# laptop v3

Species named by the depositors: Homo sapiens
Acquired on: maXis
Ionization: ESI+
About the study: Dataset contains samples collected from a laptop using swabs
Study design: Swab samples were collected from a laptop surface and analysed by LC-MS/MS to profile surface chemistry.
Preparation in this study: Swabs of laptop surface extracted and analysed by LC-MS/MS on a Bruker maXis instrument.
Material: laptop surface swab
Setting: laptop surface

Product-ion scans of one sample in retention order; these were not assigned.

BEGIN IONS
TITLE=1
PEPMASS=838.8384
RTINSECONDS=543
226.9497 100
158.9634 36
430.9189 22
265.9661 21
294.9356 16
197.9877 15
515.3500 14
245.1093 13
361.2333 13
776.5772 13
810.5217 13
689.5023 12
329.8152 12
431.1890 12
END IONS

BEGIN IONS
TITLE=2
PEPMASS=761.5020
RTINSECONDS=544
727.5051 100
728.0099 82
728.5151 23
226.9493 17
758.5942 14
727.7084 14
265.9615 13
759.5557 13
498.9204 13
758.5302 13
759.5428 12
759.8005 11
759.5779 11
728.9950 11
END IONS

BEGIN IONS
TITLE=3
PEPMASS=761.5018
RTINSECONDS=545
728.0091 100
727.5082 96
728.5097 21
758.5403 17
729.0100 16
757.5572 15
226.9461 9
362.9231 9
759.5792 8
556.8489 7
737.8604 7
415.3245 7
727.6565 7
740.4987 7
END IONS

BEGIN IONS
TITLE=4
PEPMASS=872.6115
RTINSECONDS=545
872.6115 100
226.9541 43
265.9637 27
401.9375 16
430.9150 15
870.6777 14
869.6190 12
362.9296 12
158.9705 11
365.1288 11
560.5167 10
634.8817 10
567.9056 9
566.8927 9
END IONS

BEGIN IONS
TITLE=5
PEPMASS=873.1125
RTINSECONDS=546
873.1137 100
226.9506 47
265.9627 31
430.9169 29
362.9257 26
158.9614 18
469.9225 16
810.6032 15
401.9362 15
870.6979 13
559.5185 12
333.9586 11
840.5508 10
869.6630 10
END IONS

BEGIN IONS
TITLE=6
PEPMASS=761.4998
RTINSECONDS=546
727.5063 100
728.0110 49
728.5157 21
226.9509 14
759.5701 13
729.5112 12
362.9350 11
729.0251 10
265.9692 9
758.5228 9
628.7924 8
365.1405 7
337.0994 7
758.6088 7
END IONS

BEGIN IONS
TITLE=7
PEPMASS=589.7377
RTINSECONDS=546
589.7429 100
587.4714 22
221.9754 19
587.5448 17
541.1295 14
142.9367 12
265.9589 11
499.0538 11
277.2137 11
139.1440 11
204.1998 11
251.0634 11
252.8793 10
289.1594 10
END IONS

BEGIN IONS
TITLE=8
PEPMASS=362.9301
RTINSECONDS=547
226.9475 100
158.9632 89
319.1875 63
361.1989 57
123.0389 43
175.8194 43
90.9779 41
246.1940 39
305.1350 37
342.2007 37
316.1113 35
56.0751 33
346.1962 33
360.2338 33
END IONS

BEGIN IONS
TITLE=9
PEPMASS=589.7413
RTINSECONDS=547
589.7423 100
587.4675 17
587.5482 10
158.9672 9
575.7108 8
265.9577 6
303.1930 6
147.0720 6
565.3848 6
304.1668 5
365.1370 5
584.4081 5
249.1169 5
337.1689 5
END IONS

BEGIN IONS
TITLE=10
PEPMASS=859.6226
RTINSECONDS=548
859.6353 100
857.6672 57
858.0854 21
226.9541 18
430.9195 15
566.8929 14
856.7771 14
559.9039 13
823.0477 12
824.0978 12
289.2373 12
179.0324 11
197.9739 11
515.4045 11
END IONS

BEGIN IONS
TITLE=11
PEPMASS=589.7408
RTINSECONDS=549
589.7395 100
587.5486 10
249.1550 10
587.4199 10
158.9667 8
275.1992 7
587.4619 7
181.0860 7
571.7299 6
311.2657 6
303.1853 6
358.2245 6
305.1761 6
249.1142 5
END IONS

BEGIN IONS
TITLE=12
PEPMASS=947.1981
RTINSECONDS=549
226.9526 100
943.7096 43
129.9916 31
944.6480 25
537.9095 24
469.9337 23
362.9267 21
605.9147 21
265.9572 20
430.9207 20
947.1961 20
741.8812 19
299.1422 18
634.8868 18
END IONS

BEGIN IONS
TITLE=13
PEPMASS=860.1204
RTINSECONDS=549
857.6652 100
226.9518 52
430.9153 39
830.6173 35
362.9252 33
857.5938 29
831.1192 27
265.9620 26
174.1573 25
309.8850 25
498.8905 25
129.9879 24
225.1184 24
789.0141 24
END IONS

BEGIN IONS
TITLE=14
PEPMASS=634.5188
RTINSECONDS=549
226.9525 100
158.9652 44
362.9248 21
265.9732 19
319.1756 19
631.4819 16
140.1642 14
159.9400 13
484.8882 13
327.3001 12
375.2416 12
565.4236 12
205.9059 12
227.0020 11
END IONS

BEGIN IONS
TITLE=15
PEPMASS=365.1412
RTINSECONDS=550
365.1377 100
158.9666 11
90.9765 9
362.2467 8
363.2149 7
226.9526 6
363.1684 5
351.0015 5
50.0249 5
327.9195 4
243.0986 4
132.1347 4
181.0822 4
307.1785 4
END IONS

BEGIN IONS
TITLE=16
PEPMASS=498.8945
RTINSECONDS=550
226.9530 100
158.9643 68
160.9718 14
198.0836 13
191.0634 13
497.0938 13
433.2658 12
156.9590 12
299.1322 12
129.9925 11
52.9049 11
363.9343 11
439.2216 11
259.0930 11
END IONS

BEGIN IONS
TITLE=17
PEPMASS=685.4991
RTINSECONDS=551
401.2306 100
685.4993 52
402.2329 48
226.9566 20
683.4774 13
663.2639 13
265.9684 11
617.4792 11
85.9234 11
155.1104 11
595.4919 10
294.9328 10
683.5299 10
271.2008 10
END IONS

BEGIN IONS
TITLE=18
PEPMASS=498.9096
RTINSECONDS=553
226.9525 100
158.9628 50
304.9710 14
294.9423 11
159.9695 9
227.9553 9
497.3260 8
197.9789 8
430.9073 8
188.1080 8
456.3998 8
85.0462 7
184.8846 7
90.9754 6
END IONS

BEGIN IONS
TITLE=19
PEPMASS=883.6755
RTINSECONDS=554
883.6732 100
226.9532 34
629.4157 28
881.6343 22
631.3918 21
511.2900 20
265.9646 19
323.1390 18
226.9845 17
786.2984 16
322.1996 16
243.9529 16
122.9900 14
516.3474 14
END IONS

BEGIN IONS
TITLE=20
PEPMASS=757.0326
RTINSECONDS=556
757.0323 100
226.9528 42
755.5086 40
362.9279 27
420.8802 25
265.9610 22
129.9878 22
669.1117 17
301.2093 17
687.1213 17
712.3729 17
727.5060 17
754.5255 17
753.5869 16
END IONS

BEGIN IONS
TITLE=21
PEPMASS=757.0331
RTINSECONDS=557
757.0344 100
755.5267 15
754.5757 14
226.9509 12
692.5789 11
753.5546 10
728.0047 9
724.0076 9
158.9657 9
365.1353 9
469.9281 8
228.9625 8
685.4227 8
723.9102 8
END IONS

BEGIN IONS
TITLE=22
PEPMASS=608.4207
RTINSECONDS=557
265.9637 100
198.9938 82
590.0659 68
227.9586 60
158.9707 59
589.4167 57
200.9714 55
560.7140 54
129.9858 52
240.9619 52
266.9610 52
589.7369 52
294.9539 51
455.3656 49
END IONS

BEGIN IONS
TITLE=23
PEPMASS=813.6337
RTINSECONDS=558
265.9619 100
226.9497 75
197.9752 48
529.3307 40
557.3570 40
137.8524 39
778.0532 38
223.0940 38
811.9163 38
778.5470 36
757.5287 35
811.6047 35
251.1141 34
402.9213 32
END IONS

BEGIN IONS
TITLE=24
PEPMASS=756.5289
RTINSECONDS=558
756.5259 100
712.3727 10
226.9539 8
711.3994 6
471.3026 5
752.5781 5
265.9588 4
753.5900 4
713.3635 4
754.5760 4
754.5350 4
753.5397 4
362.9253 4
725.5204 4
END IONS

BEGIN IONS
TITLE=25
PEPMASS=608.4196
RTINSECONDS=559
608.4204 100
129.9846 36
158.9652 20
52.0734 16
217.1106 14
236.9804 14
589.7486 13
605.3975 13
165.8809 13
226.9772 13
605.4543 13
297.3004 12
589.3997 12
270.9682 12
END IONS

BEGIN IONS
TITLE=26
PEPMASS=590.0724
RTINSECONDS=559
590.0719 100
587.5409 14
226.9517 11
588.5525 10
558.3980 9
261.1510 9
587.4664 9
584.5944 9
153.1329 8
164.9218 8
250.1595 8
352.8912 7
280.9838 7
487.3460 7
END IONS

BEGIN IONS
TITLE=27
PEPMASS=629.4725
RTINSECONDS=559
317.1724 100
629.4701 29
158.9666 20
226.9462 20
345.2010 18
558.4910 17
319.1834 15
373.2399 13
212.1320 12
318.1685 12
190.0030 12
308.6774 12
347.2175 12
626.5135 12
END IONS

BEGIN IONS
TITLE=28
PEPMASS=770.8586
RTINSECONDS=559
226.9510 100
430.9108 48
362.9243 41
158.9639 25
265.9627 22
702.8659 14
767.5319 14
344.2374 13
498.9093 12
746.7068 11
767.5930 11
227.9538 11
768.5857 11
211.0820 11
END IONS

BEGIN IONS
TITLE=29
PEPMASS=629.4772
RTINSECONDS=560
317.1722 100
629.4694 55
347.2135 24
626.5114 21
318.1699 19
318.2169 17
627.3886 15
627.9742 15
626.9829 13
551.6617 12
123.0674 11
243.0773 11
627.0875 11
95.0881 11
END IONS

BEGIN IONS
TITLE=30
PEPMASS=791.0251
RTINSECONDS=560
757.0273 100
756.5316 78
757.5316 46
226.9540 38
788.5802 23
759.0229 23
469.9392 19
758.5365 19
789.0629 19
787.5780 17
305.2111 17
430.9043 17
362.9247 16
787.5946 15
END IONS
